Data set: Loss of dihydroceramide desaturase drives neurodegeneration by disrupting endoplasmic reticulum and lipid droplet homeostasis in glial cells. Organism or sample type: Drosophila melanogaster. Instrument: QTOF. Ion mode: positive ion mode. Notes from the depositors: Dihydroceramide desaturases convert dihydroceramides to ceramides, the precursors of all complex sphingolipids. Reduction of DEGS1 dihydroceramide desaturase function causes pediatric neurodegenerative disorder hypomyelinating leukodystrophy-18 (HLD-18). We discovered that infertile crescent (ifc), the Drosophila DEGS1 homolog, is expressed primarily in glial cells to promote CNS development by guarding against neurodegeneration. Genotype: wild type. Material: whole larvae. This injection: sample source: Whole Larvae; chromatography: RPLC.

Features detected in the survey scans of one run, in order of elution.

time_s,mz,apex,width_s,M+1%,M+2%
275,207.033,2.1e3,6,-,-
275,599.319,4.1e3,6,-,-
275,281.051,1.5e3,5,32,-
276,621.300,2.3e3,6,32,-
276,372.275,2.1e3,10,-,-
276,581.308,9.4e3,6,31,8
277,394.258,1.5e3,11,-,-
277,600.322,1.4e3,7,46,-
278,390.321,1.4e3,6,-,-
278,395.275,4.2e3,5,-,-
278,355.284,1.6e3,5,-,-
279,508.339,2.8e3,6,35,-
279,524.298,9.7e3,6,27,9
280,396.278,1.5e3,5,-,-
282,511.450,2.3e3,5,37,-
283,372.347,2.1e3,6,27,-
283,394.330,1.5e3,5,-,-
286,506.254,7.3e3,5,34,11
286,590.348,6.4e3,6,42,12
286,562.316,1.7e3,5,39,-
287,576.332,6.2e3,5,43,13
287,489.227,8.5e3,6,32,10
289,390.883,1.8e3,155,-,-
290,395.276,7.1e3,6,25,-
290,341.269,3.9e3,7,33,-
290,424.343,3.2e3,9,32,-
290,355.284,2.1e3,6,39,-
290,474.415,1.5e3,5,35,-
290,390.322,3.5e3,5,28,-
290,411.251,2.3e3,6,31,-
290,85.028,2.0e3,7,-,-
291,595.318,2.2e3,6,33,-
291,373.295,1.6e3,6,-,-
293,636.458,3.1e3,7,-,-
298,410.290,3.8e3,5,31,-
298,432.272,3.5e3,5,22,-
298,441.189,1.4e3,18,-,-
298,448.247,1.4e3,5,-,-
298,504.353,2.5e3,13,-,-
299,113.080,1.6e3,44,-,-
